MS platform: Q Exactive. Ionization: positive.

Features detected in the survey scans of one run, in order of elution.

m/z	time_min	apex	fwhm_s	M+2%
245.065	9.34	2.5e5	16	-
738.132	9.34	2.4e5	16	-
259.053	9.34	1.7e5	12	-
351.055	9.34	1.6e5	15	-
412.088	9.34	1.5e5	19	-
206.079	9.34	1.2e5	9	-
256.263	9.34	1.1e5	25	-
366.065	9.34	1.1e5	9	-
274.066	9.34	9.7e4	15	-
393.093	9.34	7.9e4	12	-
215.066	9.37	3.3e5	16	-
156.029	9.37	3.2e5	17	-
457.157	9.37	2.9e5	12	-
395.027	9.37	2.8e5	16	-
426.104	9.37	2.6e5	20	-
393.081	9.37	2.6e5	20	-
361.182	9.37	2.4e5	15	-
333.085	9.37	2.1e5	18	-
399.033	9.37	1.9e5	18	-
473.119	9.37	1.9e5	13	-
593.042	9.37	1.8e5	15	-
220.081	9.37	1.7e5	10	-
588.086	9.37	1.7e5	15	-
391.047	9.37	1.5e5	16	-
408.093	9.37	1.4e5	16	-
315.011	9.37	1.3e5	16	-
389.011	9.37	1.3e5	16	-
204.069	9.37	1.3e5	18	-
293.084	9.37	1.2e5	12	-
132.121	9.37	1.2e5	19	-
198.076	9.37	1.1e5	12	-
70.029	9.37	1.1e5	18	-
178.123	9.37	9.6e4	12	-
284.097	9.37	9.4e4	12	-
89.034	9.37	8.9e4	18	-
291.082	9.39	5.7e5	15	-
247.092	9.39	5.0e5	13	-
375.040	9.39	4.9e5	25	-
86.060	9.39	4.7e5	15	-
157.061	9.39	3.6e5	15	-
114.091	9.39	3.1e5	32	-
284.028	9.39	3.0e5	20	-
113.023	9.39	2.4e5	6	-
385.043	9.39	2.3e5	20	-
324.092	9.39	2.2e5	23	-
386.092	9.39	2.0e5	16	-
323.144	9.39	1.9e5	18	-
391.017	9.39	1.8e5	19	-
411.105	9.39	1.4e5	16	-
257.076	9.39	1.3e5	10	-
442.099	9.39	1.2e5	18	-
376.067	9.39	1.2e5	16	-
185.092	9.39	1.1e5	10	-
333.044	9.39	1.1e5	9	-
289.066	9.39	1.1e5	13	-
666.131	9.39	1.0e5	10	-
261.071	9.39	1.0e5	13	-
88.052	9.39	9.2e4	12	-
450.993	9.39	8.7e4	10	-
696.141	9.41	5.0e5	18	-
420.106	9.41	4.4e5	15	-
416.066	9.41	3.5e5	12	-
231.097	9.41	2.7e5	19	-
251.069	9.41	2.2e5	12	-
268.102	9.41	1.4e5	23	-
296.097	9.41	1.4e5	16	-
370.097	9.41	1.4e5	16	-
100.076	9.41	1.4e5	12	-
395.081	9.41	1.4e5	18	-
275.087	9.41	1.4e5	16	-
250.055	9.41	1.2e5	13	-
97.028	9.41	1.2e5	18	-
143.045	9.41	1.1e5	20	-
570.075	9.41	1.1e5	18	-
365.082	9.41	1.1e5	13	-
292.113	9.41	1.1e5	15	-
111.055	9.41	1.0e5	16	-
573.097	9.41	8.5e4	10	-
203.035	9.41	7.2e4	7	-
128.071	9.41	6.5e4	6	-
430.064	9.44	4.6e5	20	-
159.029	9.44	3.5e5	18	-
173.056	9.44	3.2e5	19	-
321.092	9.44	3.1e5	15	-
101.060	9.44	2.7e5	16	-
272.043	9.44	2.5e5	18	-
372.044	9.44	2.5e5	19	-
218.066	9.44	2.4e5	15	-
375.052	9.44	2.2e5	20	-
146.045	9.44	2.2e5	22	-
364.055	9.44	2.2e5	7	-
208.045	9.44	1.9e5	18	-
128.034	9.44	1.7e5	13	-
233.026	9.44	1.2e5	12	-
365.105	9.44	1.2e5	16	-
368.049	9.44	1.1e5	12	-
737.136	9.44	9.3e4	13	-
264.071	9.44	8.2e4	18	-
244.081	9.44	6.3e4	16	-
435.019	9.46	4.9e5	19	-
380.099	9.46	4.0e5	12	-
339.103	9.46	3.4e5	15	-
385.054	9.46	3.1e5	9	-
742.092	9.46	3.1e5	19	-
306.081	9.46	2.9e5	19	-
144.066	9.46	2.6e5	25	-
431.059	9.46	2.5e5	16	-
185.056	9.46	2.3e5	22	-
276.071	9.46	2.1e5	19	-
217.082	9.46	2.1e5	16	-
176.055	9.46	2.1e5	18	-
312.092	9.46	1.9e5	26	-
240.047	9.46	1.9e5	16	-
189.051	9.46	1.8e5	16	-
398.016	9.46	1.8e5	19	-
208.093	9.46	1.7e5	12	-
214.032	9.46	1.6e5	22	-
249.071	9.46	1.4e5	12	-
541.133	9.46	1.3e5	12	-
417.044	9.46	1.3e5	12	-
456.061	9.46	1.3e5	18	-
419.110	9.46	1.3e5	22	-
172.116	9.46	1.1e5	23	-
726.151	9.46	1.1e5	10	-
342.102	9.46	1.0e5	13	-
445.075	9.46	1.0e5	9	-
208.103	9.46	1.0e5	10	-
292.085	9.46	1.0e5	15	-
134.074	9.46	9.2e4	7	-
190.082	9.46	8.9e4	10	-
152.071	9.46	8.3e4	6	-
347.058	9.46	8.1e4	10	-
204.086	9.46	7.8e4	12	-
379.102	9.46	7.1e4	7	-
551.073	9.49	5.6e5	19	-
408.106	9.49	5.0e5	13	-
252.071	9.49	4.0e5	9	-
416.066	9.49	3.8e5	7	-
206.066	9.49	3.6e5	20	-
567.053	9.49	3.3e5	25	-
461.016	9.49	2.9e5	12	-
368.099	9.49	2.9e5	13	-
307.077	9.49	1.8e5	19	-
117.066	9.49	1.7e5	7	-
263.087	9.49	1.7e5	15	-
234.076	9.49	1.6e5	9	-
376.039	9.49	1.6e5	7	-
155.045	9.49	1.6e5	19	-
214.995	9.49	1.5e5	15	-
322.076	9.49	1.3e5	18	-
205.082	9.49	1.2e5	16	-
301.077	9.49	1.2e5	6	-
291.639	9.49	1.0e5	23	-
260.076	9.49	8.5e4	12	-
361.171	9.49	7.4e4	9	-
304.113	9.49	6.2e4	9	-
83.060	9.51	5.3e5	180	-
134.045	9.51	2.6e5	9	-
230.027	9.51	2.2e5	18	-
210.097	9.51	2.0e5	13	-
282.081	9.51	1.0e5	18	-
179.048	9.54	3.7e5	10	-
294.081	9.54	3.6e5	13	-
92.046	9.54	3.4e5	9	-
298.096	9.54	2.8e5	15	-
290.067	9.54	2.3e5	6	-
465.103	9.54	2.2e5	6	-
400.080	9.54	2.1e5	7	-
281.061	9.54	2.1e5	26	-
109.054	9.54	1.9e5	7	-
276.118	9.54	1.6e5	7	-
178.071	9.54	1.4e5	10	-
160.060	9.54	1.4e5	18	-
583.162	9.54	1.3e5	7	-
301.053	9.54	1.0e5	12	-
267.118	9.54	9.3e4	12	-
470.106	9.56	3.0e5	6	-
233.059	9.56	2.1e5	10	-
198.053	9.56	1.6e5	12	-
425.043	9.56	1.2e5	12	-
507.113	9.59	4.0e5	7	-
267.097	9.59	2.4e5	13	-
175.071	9.59	2.1e5	9	-
332.077	9.59	1.5e5	7	-
396.093	9.59	1.5e5	32	-
300.091	9.59	8.2e4	9	-
338.119	9.61	5.3e5	12	-
130.089	9.61	4.9e5	16	-
238.045	9.61	3.4e5	10	-
250.092	9.61	3.1e5	23	-
190.107	9.61	1.1e5	26	-
85.028	9.63	4.2e5	16	-
130.057	9.63	3.8e5	13	-
153.071	9.63	2.9e5	15	-
172.061	9.63	2.6e5	25	-
170.042	9.63	1.9e5	12	-
421.110	9.63	1.2e5	20	-
81.045	9.63	1.1e5	50	-
71.072	9.63	1.0e5	13	-
76.020	9.63	9.6e4	13	-
98.983	9.63	9.2e4	10	-
413.108	9.63	8.0e4	10	-
130.090	9.66	4.2e5	13	-
420.071	9.66	1.5e5	19	-
75.031	9.66	1.4e5	21	-
433.330	9.66	1.4e5	18	-
130.060	9.66	1.4e5	22	-
245.113	9.66	9.9e4	19	-
86.096	9.68	4.7e5	10	-
148.068	9.68	4.7e5	18	-
368.090	9.68	4.1e5	12	-
513.139	9.68	3.4e5	15	-
399.129	9.68	3.1e5	9	-
566.104	9.68	2.2e5	15	-
367.094	9.68	1.8e5	18	-
446.068	9.68	1.5e5	12	-
195.123	9.68	1.5e5	137	-
80.973	9.68	1.5e5	13	-
107.065	9.68	1.4e5	16	-
491.156	9.71	3.8e5	15	-
353.108	9.71	3.0e5	15	-
295.113	9.71	2.7e5	19	-
551.158	9.71	2.3e5	9	-
184.337	9.71	2.0e5	15	-
297.588	9.71	1.8e5	12	-
89.055	9.71	1.7e5	15	-
384.114	9.71	1.4e5	9	-
166.026	9.71	1.2e5	18	-
130.207	9.71	1.0e5	10	-
317.082	9.73	2.8e5	15	-
150.067	9.73	2.8e5	16	-
80.973	9.73	2.3e5	10	-
131.056	9.73	1.5e5	19	-
573.138	9.73	1.5e5	10	-
224.128	9.73	1.4e5	13	-
536.165	9.73	1.3e5	25	-
353.096	9.73	1.3e5	9	-
337.134	9.73	1.2e5	15	-
331.126	9.73	1.1e5	9	-
351.033	9.73	1.0e5	10	-
183.809	9.76	2.2e5	16	-
572.187	9.76	1.1e5	9	-
184.059	9.78	5.2e5	15	-
242.126	9.78	5.2e5	18	-
550.205	9.78	3.1e5	9	-
71.073	9.78	2.3e5	12	-
173.201	9.78	1.6e5	109	-
136.112	9.78	1.3e5	7	-
122.096	9.80	3.9e5	116	-
207.059	9.80	2.1e5	19	-
119.090	9.83	1.4e5	9	-
163.133	9.83	1.1e5	13	-
184.091	9.85	2.0e5	9	-
307.063	9.85	1.9e5	13	-
345.105	9.85	1.5e5	16	-
187.080	9.85	1.5e5	15	-
284.032	9.85	1.3e5	9	-
74.096	9.85	1.2e5	555	-
414.104	9.88	3.5e5	19	-
189.196	9.88	3.2e5	71	-
220.081	9.88	2.7e5	13	-
336.139	9.88	2.0e5	12	-
274.103	9.88	1.7e5	9	-
190.071	9.88	1.4e5	15	-
141.018	9.88	1.3e5	16	-
285.069	9.88	1.3e5	9	-
130.159	9.88	1.3e5	55	-
313.143	9.88	1.0e5	18	-
105.110	9.88	9.6e4	10	-
118.079	9.88	8.9e4	10	-
184.049	9.90	1.6e5	18	-
178.123	9.90	1.6e5	129	-
364.148	9.90	8.4e4	6	-
298.039	9.90	8.4e4	10	-
129.102	9.90	7.9e4	45	-
386.054	9.93	1.5e5	10	-
560.078	9.93	1.1e5	13	-
172.153	9.93	9.8e4	27	-
143.045	9.93	9.4e4	33	-
171.138	9.93	9.2e4	22	-
363.076	9.93	8.6e4	12	-
86.060	9.93	8.4e4	135	-
364.072	9.95	3.5e5	12	-
572.064	9.95	1.1e5	12	-
116.034	9.95	7.4e4	10	-
184.004	9.98	1.8e5	9	-
388.997	9.98	1.6e5	16	-
88.039	9.98	1.5e5	16	-
234.097	9.98	1.2e5	13	-
216.985	9.98	1.2e5	19	-
92.046	9.98	1.2e5	12	-
71.073	9.98	1.1e5	16	-
159.186	9.98	5.1e4	67	-
184.008	10.00	5.2e5	19	-
367.016	10.00	3.8e5	12	-
102.128	10.00	2.9e5	125	-
353.020	10.00	2.9e5	10	-
190.047	10.00	2.4e5	10	-
250.998	10.00	2.2e5	16	-
306.058	10.00	2.2e5	9	-
311.068	10.00	1.9e5	6	-
375.001	10.00	1.6e5	13	-
214.047	10.00	1.3e5	10	-
405.000	10.00	1.3e5	9	-
574.028	10.00	9.8e4	7	-
129.066	10.00	9.0e4	30	-
155.010	10.00	8.9e4	9	-
74.023	10.00	8.0e4	13	-
552.046	10.00	6.6e4	6	-
140.011	10.03	4.7e5	13	-
416.053	10.03	1.6e5	13	-
339.103	10.03	1.6e5	33	-
210.977	10.03	9.1e4	7	-
390.962	10.03	8.9e4	7	-
421.334	10.03	6.5e4	27	-
352.024	10.03	5.9e4	9	-
756.161	10.03	5.8e4	10	-
177.087	10.03	5.7e4	15	-
550.084	10.03	5.1e4	10	-
264.107	10.05	1.3e5	12	-
346.070	10.05	1.0e5	12	-
338.084	10.05	8.8e4	10	-
357.038	10.05	8.3e4	15	-
231.074	10.05	7.9e4	10	-
310.113	10.05	7.4e4	19	-
150.128	10.05	6.7e4	173	-
441.162	10.05	6.0e4	12	-
178.159	10.05	6.0e4	72	-
228.232	10.05	5.9e4	177	-
426.983	10.05	5.4e4	9	-
184.138	10.08	3.8e5	12	-
622.031	10.08	1.9e5	12	-
490.111	10.08	1.5e5	13	-
180.080	10.08	1.4e5	16	-
611.102	10.08	1.3e5	15	-
608.036	10.08	6.5e4	13	-
161.165	10.08	5.7e4	73	-
279.070	10.08	5.4e4	9	-
473.189	10.10	3.5e5	13	-
189.051	10.10	2.2e5	21	-
855.064	10.10	1.3e5	9	-
600.050	10.10	1.3e5	13	-
165.114	10.10	1.2e5	271	-
489.114	10.13	2.9e5	12	-
280.102	10.13	1.7e5	28	-
391.097	10.13	1.4e5	21	-
348.070	10.13	1.2e5	31	-
176.139	10.13	1.0e5	18	-
896.961	10.13	1.0e5	10	-
491.032	10.13	8.6e4	16	-
272.980	10.13	8.0e4	19	-
392.170	10.13	6.3e4	16	-
261.071	10.13	6.3e4	12	-
194.066	10.13	5.8e4	18	-
184.105	10.13	5.2e4	21	-
248.170	10.13	5.2e4	65	-
231.124	10.13	4.8e4	10	-
120.066	10.15	5.1e5	79	-
450.018	10.15	3.2e5	19	-
247.092	10.15	2.4e5	25	-
460.110	10.15	8.2e4	40	-
857.058	10.15	6.9e4	9	-
103.058	10.15	6.2e4	22	-
271.103	10.15	5.7e4	16	-
473.264	10.15	5.2e4	45	-
309.227	10.15	5.1e4	62	-
721.505	10.15	4.9e4	18	-
302.086	10.17	9.9e4	21	-
290.268	10.17	9.1e4	75	-
325.043	10.17	8.4e4	13	-
167.068	10.17	8.4e4	28	-
452.012	10.17	7.7e4	22	-
285.082	10.17	7.3e4	13	-
275.134	10.17	7.1e4	12	-
361.086	10.17	6.9e4	19	-
128.071	10.17	5.9e4	140	-
184.096	10.17	5.6e4	19	-
350.088	10.17	5.5e4	19	-
130.089	10.17	4.9e4	18	-
365.082	10.20	1.1e5	18	-
316.055	10.20	9.1e4	12	-
166.128	10.20	6.0e4	12	-
449.337	10.20	5.0e4	62	-
184.009	10.22	2.4e5	13	-
298.058	10.22	1.2e5	13	-
130.046	10.22	7.9e4	10	-
322.124	10.22	6.3e4	15	-
205.082	10.25	4.0e5	18	-
320.097	10.25	1.3e5	15	-
306.074	10.25	1.3e5	19	-
356.129	10.25	1.3e5	15	-
422.035	10.25	7.9e4	15	-
320.108	10.25	5.9e4	18	-
265.103	10.27	5.0e5	84	-
204.086	10.27	4.5e5	13	-
323.108	10.27	2.7e5	16	-
625.114	10.27	1.2e5	12	-
139.052	10.27	1.1e5	10	-
405.009	10.27	8.2e4	12	-
324.058	10.27	6.9e4	13	-
